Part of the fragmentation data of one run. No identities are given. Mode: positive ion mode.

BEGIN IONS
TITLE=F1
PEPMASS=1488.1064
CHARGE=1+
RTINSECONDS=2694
718.645 100
603.536 48
796.761 38
744.784 38
758.795 29
704.805 28
915.556 27
969.800 25
770.973 22
782.569 20
952.853 18
719.872 17
885.937 15
734.621 15
745.872 15
692.605 15
784.760 11
716.762 10
756.772 8
720.577 7
902.835 7
786.006 5
END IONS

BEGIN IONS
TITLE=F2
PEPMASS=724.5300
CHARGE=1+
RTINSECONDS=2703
364.294 100
361.300 32
706.608 17
364.914 5
END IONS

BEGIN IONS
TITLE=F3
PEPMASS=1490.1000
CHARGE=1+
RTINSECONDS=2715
760.725 100
730.613 86
786.689 55
732.635 49
758.722 41
704.631 36
774.764 20
744.685 20
970.783 17
756.724 15
746.690 15
787.707 15
1431.171 14
772.647 13
969.774 13
734.652 11
748.755 11
718.749 9
784.766 8
770.885 8
757.839 8
943.792 8
800.736 8
703.689 8
716.721 7
745.726 6
742.639 6
771.755 6
941.672 5
706.689 4
END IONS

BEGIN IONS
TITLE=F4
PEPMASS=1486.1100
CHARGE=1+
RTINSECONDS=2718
768.540 100
770.790 72
782.401 39
794.735 25
744.749 24
762.593 18
692.536 18
718.740 18
780.722 18
749.939 13
965.616 13
742.630 12
1427.286 11
716.805 11
793.749 10
951.154 10
706.663 9
732.737 9
756.836 9
577.594 9
735.649 8
758.736 8
736.622 7
909.914 7
808.810 7
755.936 7
783.081 6
502.521 6
766.534 6
690.794 5
783.748 5
477.331 5
764.658 5
704.769 4
801.607 4
END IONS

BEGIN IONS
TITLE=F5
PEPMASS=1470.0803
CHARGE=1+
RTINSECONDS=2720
735.601 100
736.638 70
734.670 63
1470.063 29
1411.209 28
763.798 19
720.595 16
918.881 15
732.754 12
764.812 12
749.672 11
706.707 9
917.704 8
708.824 7
704.607 7
707.436 7
733.658 6
737.698 5
603.660 5
821.822 5
766.530 5
723.826 4
762.668 4
860.918 4
END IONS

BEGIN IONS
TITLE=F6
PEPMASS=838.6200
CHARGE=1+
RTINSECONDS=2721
184.025 100
653.616 48
184.993 19
185.983 4
END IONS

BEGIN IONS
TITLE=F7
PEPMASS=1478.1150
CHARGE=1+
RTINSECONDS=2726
718.619 100
760.718 69
692.705 26
732.824 17
774.759 16
786.698 12
744.607 9
1419.270 8
734.780 7
761.600 7
943.782 6
717.679 6
746.721 6
760.052 5
901.793 4
END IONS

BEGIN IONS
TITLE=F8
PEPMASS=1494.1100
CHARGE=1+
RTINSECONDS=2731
760.642 100
734.714 86
761.592 19
733.624 15
774.664 15
943.777 10
748.709 10
1435.170 8
732.591 7
762.711 7
944.779 6
917.802 6
END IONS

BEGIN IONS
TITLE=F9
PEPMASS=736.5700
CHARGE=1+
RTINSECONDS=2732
184.073 100
185.077 24
186.077 11
END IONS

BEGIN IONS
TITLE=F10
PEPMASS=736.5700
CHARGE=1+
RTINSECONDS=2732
184.045 100
185.021 31
186.028 13
378.289 4
END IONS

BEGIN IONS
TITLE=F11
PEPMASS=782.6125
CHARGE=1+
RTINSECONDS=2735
184.039 100
723.549 94
599.572 21
641.623 12
627.628 6
END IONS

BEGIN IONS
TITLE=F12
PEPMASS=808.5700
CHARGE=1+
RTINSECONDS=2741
184.008 100
749.530 82
625.554 17
653.671 9
END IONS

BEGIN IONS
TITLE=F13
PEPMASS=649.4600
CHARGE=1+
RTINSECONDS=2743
537.341 100
536.337 51
593.408 18
535.335 8
481.241 7
480.274 5
END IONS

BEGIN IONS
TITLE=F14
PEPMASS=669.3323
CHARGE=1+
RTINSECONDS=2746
295.286 100
652.349 99
340.034 33
651.728 22
613.559 14
277.345 12
END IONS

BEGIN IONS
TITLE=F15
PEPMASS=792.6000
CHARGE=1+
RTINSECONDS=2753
651.614 100
184.068 28
650.660 15
748.592 14
749.586 6
652.280 5
607.644 4
END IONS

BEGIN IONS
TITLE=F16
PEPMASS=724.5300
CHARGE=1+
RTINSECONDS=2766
364.258 100
361.275 31
706.576 15
END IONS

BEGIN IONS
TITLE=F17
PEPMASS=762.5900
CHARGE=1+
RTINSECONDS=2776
184.054 100
185.044 28
186.049 11
378.301 4
END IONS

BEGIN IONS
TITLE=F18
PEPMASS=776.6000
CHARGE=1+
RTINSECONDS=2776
184.040 100
185.030 26
390.280 24
387.291 8
186.007 8
392.308 7
758.565 6
END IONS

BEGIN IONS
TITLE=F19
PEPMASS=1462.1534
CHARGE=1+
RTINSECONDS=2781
744.635 100
718.621 92
758.648 14
732.652 11
901.633 7
927.724 6
1403.196 5
END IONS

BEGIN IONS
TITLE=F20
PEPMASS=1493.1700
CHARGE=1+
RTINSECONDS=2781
774.629 100
775.651 96
718.603 86
719.623 74
748.580 39
749.718 37
745.637 35
733.692 32
744.631 31
761.709 20
732.687 20
1434.288 18
760.740 17
789.806 12
746.682 11
788.690 11
958.830 8
747.716 7
902.762 6
957.736 5
758.609 5
759.698 5
END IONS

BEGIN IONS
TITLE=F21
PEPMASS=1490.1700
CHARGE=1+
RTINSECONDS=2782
745.660 100
746.664 95
744.647 87
758.678 15
759.675 15
760.674 10
1431.302 9
771.687 8
928.848 8
772.696 8
719.632 7
718.661 7
927.805 7
929.762 5
770.663 5
720.674 4
END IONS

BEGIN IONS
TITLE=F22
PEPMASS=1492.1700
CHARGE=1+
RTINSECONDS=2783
774.651 100
718.642 89
748.647 35
744.659 35
732.698 31
760.695 21
746.719 21
788.743 18
747.674 12
957.698 10
1433.208 9
745.633 8
758.709 6
901.804 5
END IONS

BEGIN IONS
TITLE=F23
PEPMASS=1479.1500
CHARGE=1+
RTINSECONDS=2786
761.665 100
760.654 100
719.644 98
718.621 82
745.676 26
734.662 24
744.679 23
735.622 20
775.727 18
733.646 14
1420.222 12
774.655 12
732.695 11
944.765 8
943.716 8
759.694 5
901.826 5
END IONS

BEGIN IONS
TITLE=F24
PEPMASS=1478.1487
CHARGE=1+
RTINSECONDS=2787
760.660 100
718.633 95
744.661 26
734.645 24
774.642 19
732.658 16
943.707 9
1419.298 7
901.667 4
END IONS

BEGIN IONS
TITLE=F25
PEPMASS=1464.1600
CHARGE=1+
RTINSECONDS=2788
746.661 100
745.633 86
719.623 84
718.631 81
720.648 55
744.630 54
760.749 14
732.631 14
759.659 13
1405.259 11
733.654 9
734.643 8
929.726 8
901.712 7
928.696 6
758.675 6
903.751 5
902.692 5
END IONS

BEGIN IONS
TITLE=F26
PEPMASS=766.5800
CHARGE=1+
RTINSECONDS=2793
184.073 100
146.982 20
707.498 11
625.517 7
279.268 6
164.008 5
END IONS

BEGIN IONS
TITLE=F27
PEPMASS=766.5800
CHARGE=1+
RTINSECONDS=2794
707.536 100
625.549 65
184.014 19
723.550 10
379.279 8
378.275 6
708.157 5
END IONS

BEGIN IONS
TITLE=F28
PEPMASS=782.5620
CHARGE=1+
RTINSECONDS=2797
627.586 100
723.555 44
184.035 30
641.616 8
599.585 7
END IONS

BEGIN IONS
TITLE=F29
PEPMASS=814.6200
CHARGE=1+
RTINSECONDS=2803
184.017 100
184.999 20
629.610 16
755.583 4
185.997 4
END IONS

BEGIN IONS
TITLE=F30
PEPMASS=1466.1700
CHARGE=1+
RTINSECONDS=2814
746.678 100
747.664 95
720.649 76
748.676 68
719.649 64
718.635 48
721.716 21
745.727 18
1407.238 16
760.767 15
761.706 14
734.721 13
732.743 10
903.817 10
762.712 9
722.719 9
733.642 8
744.680 7
929.879 7
706.698 5
902.787 5
760.056 4
930.855 4
931.831 4
END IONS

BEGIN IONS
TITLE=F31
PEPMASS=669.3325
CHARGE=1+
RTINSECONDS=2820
652.266 100
295.298 84
613.492 65
340.029 28
557.493 8
277.303 7
END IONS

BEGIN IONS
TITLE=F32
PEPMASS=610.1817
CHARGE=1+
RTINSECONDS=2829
355.069 100
285.009 59
221.084 33
299.061 28
497.271 27
239.095 20
149.045 19
281.051 16
400.984 14
496.268 12
418.995 10
344.976 10
441.209 9
415.035 8
91.057 8
167.055 7
440.206 7
268.978 5
498.274 5
END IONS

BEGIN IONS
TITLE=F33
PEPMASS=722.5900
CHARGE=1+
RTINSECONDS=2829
184.073 100
185.077 26
186.077 12
END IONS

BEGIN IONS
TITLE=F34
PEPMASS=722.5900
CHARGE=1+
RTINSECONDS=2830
184.026 100
663.486 38
185.016 32
186.012 14
364.277 7
END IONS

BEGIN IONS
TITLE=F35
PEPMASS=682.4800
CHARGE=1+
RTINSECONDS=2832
502.529 100
264.275 68
520.505 29
558.595 26
665.591 15
536.568 13
345.310 12
664.617 11
504.537 11
673.546 7
626.525 7
311.360 5
674.505 5
535.666 5
570.134 4
490.703 4
END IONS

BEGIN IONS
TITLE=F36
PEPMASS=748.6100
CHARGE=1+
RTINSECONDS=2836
184.026 100
185.012 27
186.015 11
364.287 7
END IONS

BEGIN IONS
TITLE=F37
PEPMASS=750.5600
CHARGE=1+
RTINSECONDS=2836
184.073 100
387.287 41
185.076 36
186.077 24
361.269 12
439.193 9
364.260 9
359.258 8
121.101 8
496.247 7
327.059 7
206.194 6
187.079 6
409.845 5
381.124 5
542.261 5
119.085 5
146.882 5
156.025 5
150.941 5
398.451 5
208.263 4
130.150 4
213.880 4
660.237 4
388.345 4
END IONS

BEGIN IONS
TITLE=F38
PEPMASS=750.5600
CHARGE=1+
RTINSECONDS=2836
364.268 100
392.286 64
390.286 59
387.312 53
732.586 32
184.098 21
361.276 20
359.261 18
609.640 14
185.053 10
186.075 9
END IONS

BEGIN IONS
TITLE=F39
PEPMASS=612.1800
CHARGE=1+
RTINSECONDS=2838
357.067 100
355.069 62
285.009 49
356.070 41
287.007 40
221.084 34
149.045 25
299.062 24
239.095 22
286.010 17
301.058 16
223.081 16
420.992 14
281.051 13
283.048 12
402.983 11
222.084 11
91.057 11
241.092 9
417.034 9
300.063 9
167.055 8
346.973 8
240.095 7
344.976 7
151.041 6
282.051 5
401.984 4
END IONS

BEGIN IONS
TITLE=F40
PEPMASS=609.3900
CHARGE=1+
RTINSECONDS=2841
497.271 100
496.268 48
441.209 41
440.206 32
553.332 9
384.143 7
439.203 7
385.147 7
495.262 6
END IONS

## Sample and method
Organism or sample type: Homo sapiens
MS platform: LTQ Orbitrap Velos
Preparation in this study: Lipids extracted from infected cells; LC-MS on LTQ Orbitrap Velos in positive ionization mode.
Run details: treatment: icSARS-CoV infection; dose: MOI 5; strain: 2B4; time: 48 h post-infection; method: lipidomics, positive ionization, LTQ Orbitrap Velos; material: cells
Data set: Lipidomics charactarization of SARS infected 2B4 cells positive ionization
